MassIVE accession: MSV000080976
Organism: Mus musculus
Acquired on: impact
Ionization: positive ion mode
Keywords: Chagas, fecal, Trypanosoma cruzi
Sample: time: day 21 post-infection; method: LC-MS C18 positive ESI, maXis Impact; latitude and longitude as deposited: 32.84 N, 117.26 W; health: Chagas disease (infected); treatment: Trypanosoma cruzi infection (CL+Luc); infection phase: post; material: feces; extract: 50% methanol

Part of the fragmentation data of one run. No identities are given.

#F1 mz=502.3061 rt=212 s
(236.1318) 1.000 / (137.0639) 0.217 / (237.1348) 0.190 / (235.1478) 0.179 / (307.2047) 0.153 / (306.2198) 0.152 / (324.2319) 0.135 / (423.3219) 0.104 /
(485.2676) 0.092 / (245.1516) 0.083 / (250.1473) 0.075 / (206.1205) 0.073 / (323.0925) 0.060 / (86.1006) 0.054 / (72.0862) 0.051 / (179.0736) 0.047 /
(308.2114) 0.045 / (253.1570) 0.043 / (486.2709) 0.041 / (273.1486) 0.041 / (132.0710) 0.041 / (500.2948) 0.038

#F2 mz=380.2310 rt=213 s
(187.1483) 1.000 / (86.1011) 0.234 / (142.1259) 0.174 / (166.0894) 0.089 / (188.1507) 0.075 / (101.0758) 0.072 / (120.0842) 0.069 / (143.1227) 0.068 /
(74.0652) 0.055 / (215.1437) 0.046 / (175.1208) 0.039 / (169.1385) 0.031 / (110.0753) 0.027 / (267.1394) 0.027 / (297.2354) 0.027 / (126.0958) 0.026 /
(126.1323) 0.026 / (156.0821) 0.024 / (119.0889) 0.022 / (124.1161) 0.022 / (84.0856) 0.021 / (137.0618) 0.020

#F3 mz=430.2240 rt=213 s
(238.0779) 1.000 / (152.0417) 0.506 / (180.0363) 0.409 / (108.0164) 0.371 / (166.0572) 0.305 / (273.1281) 0.161 / (126.0259) 0.116 / (136.0804) 0.111 /
(86.1009) 0.107 / (229.1567) 0.082 / (239.0816) 0.071 / (110.0746) 0.070 / (201.1272) 0.069 / (120.0851) 0.066 / (255.1140) 0.064 / (357.2596) 0.063 /
(173.1312) 0.058 / (129.1057) 0.055 / (240.0732) 0.054 / (170.0640) 0.049 / (159.1208) 0.048 / (340.2360) 0.047

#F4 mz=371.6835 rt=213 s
(110.0756) 1.000 / (217.1369) 0.919 / (153.0700) 0.539 / (245.1314) 0.353 / (120.0848) 0.325 / (70.0706) 0.231 / (181.0651) 0.176 / (142.0364) 0.162 /
(121.0481) 0.145 / (111.0598) 0.144 / (170.0964) 0.138 / (86.1008) 0.131 / (171.0255) 0.131 / (218.1389) 0.123 / (139.0544) 0.106 / (84.0493) 0.091 /
(233.1676) 0.089 / (232.0774) 0.082 / (127.0362) 0.078 / (154.0677) 0.071 / (192.0668) 0.066 / (170.0302) 0.065

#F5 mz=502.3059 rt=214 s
(236.1313) 1.000 / (307.2053) 0.208 / (235.1471) 0.179 / (137.0638) 0.178 / (324.2301) 0.171 / (306.2206) 0.161 / (237.1343) 0.150 / (485.2671) 0.118 /
(250.1483) 0.073 / (253.1589) 0.064 / (308.2086) 0.050 / (179.0744) 0.050 / (486.2682) 0.040 / (72.0863) 0.038 / (325.2312) 0.030 / (423.3231) 0.030 /
(112.1154) 0.022

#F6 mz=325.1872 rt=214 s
(164.0742) 1.000 / (136.0799) 0.801 / (126.0955) 0.351 / (182.0849) 0.325 / (137.0626) 0.215 / (124.0798) 0.153 / (152.0752) 0.124 / (83.0899) 0.121 /
(165.0589) 0.111 / (282.1490) 0.096 / (165.0753) 0.088 / (110.0758) 0.076 / (120.0867) 0.069 / (159.1223) 0.069 / (181.1002) 0.067 / (84.0862) 0.064 /
(236.1344) 0.062 / (170.0638) 0.061 / (151.0566) 0.054 / (169.0776) 0.053 / (323.2024) 0.052 / (134.0646) 0.052

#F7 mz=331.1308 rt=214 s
(149.0635) 1.000 / (123.0481) 0.387 / (161.0641) 0.386 / (152.0743) 0.340 / (259.1180) 0.180 / (170.0853) 0.174 / (165.0583) 0.103 / (150.0673) 0.090 /
(121.0684) 0.085 / (295.0991) 0.081 / (137.0633) 0.065 / (162.0661) 0.064 / (110.0740) 0.058 / (277.0897) 0.054 / (249.0940) 0.051 / (280.0766) 0.050 /
(175.0804) 0.050 / (145.1041) 0.049 / (124.0486) 0.045 / (119.0888) 0.044 / (93.0743) 0.044 / (124.0793) 0.043

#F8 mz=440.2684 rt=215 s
(147.0481) 1.000 / (206.1208) 0.700 / (204.1056) 0.492 / (294.2207) 0.322 / (277.1935) 0.269 / (323.0942) 0.205 / (201.0587) 0.111 / (292.2047) 0.110 /
(203.1210) 0.110 / (274.1953) 0.093 / (148.0512) 0.092 / (119.0530) 0.080 / (207.1241) 0.073 / (205.1093) 0.070 / (220.1367) 0.069 / (205.1367) 0.064 /
(72.0866) 0.064 / (223.1480) 0.061 / (423.2289) 0.059 / (422.1631) 0.057 / (291.0673) 0.054 / (107.0537) 0.053

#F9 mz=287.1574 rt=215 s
(215.1288) 1.000 / (156.0155) 0.099 / (108.0485) 0.087 / (214.1015) 0.085 / (216.1336) 0.077 / (285.1049) 0.064 / (145.1058) 0.055 / (107.0533) 0.053 /
(285.1355) 0.048 / (158.0670) 0.046 / (285.1590) 0.044 / (147.1226) 0.042 / (81.0771) 0.038 / (206.1226) 0.037 / (159.1194) 0.033 / (84.0867) 0.032 /
(119.0886) 0.032 / (138.0904) 0.029 / (110.0651) 0.029 / (136.0790) 0.028 / (79.0620) 0.028 / (243.1516) 0.027

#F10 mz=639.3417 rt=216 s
(263.1420) 1.000 / (295.1679) 0.577 / (313.1781) 0.550 / (323.1636) 0.461 / (331.1893) 0.404 / (293.1519) 0.355 / (265.1572) 0.354 / (116.0751) 0.345 /
(341.1740) 0.325 / (120.0853) 0.293 / (470.2304) 0.285 / (279.1366) 0.276 / (359.1835) 0.251 / (440.2193) 0.246 / (218.1050) 0.234 / (264.1442) 0.220 /
(236.1158) 0.198 / (297.1474) 0.171 / (585.2914) 0.170 / (555.2818) 0.161 / (251.1426) 0.150 / (187.1480) 0.140

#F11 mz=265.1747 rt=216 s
(182.0531) 1.000 / (134.0505) 0.234 / (191.0750) 0.154 / (163.0788) 0.128 / (131.0858) 0.090 / (93.0744) 0.084 / (165.0278) 0.080 / (131.0746) 0.077 /
(119.0863) 0.076 / (152.0608) 0.071 / (107.0555) 0.070 / (149.1075) 0.068 / (159.1004) 0.064 / (164.0182) 0.064 / (137.0624) 0.062 / (119.0610) 0.062 /
(183.0499) 0.060 / (171.1189) 0.055 / (248.0973) 0.053 / (103.0768) 0.053

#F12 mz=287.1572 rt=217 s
(215.1290) 1.000 / (216.1320) 0.090 / (110.0751) 0.025 / (108.0494) 0.021
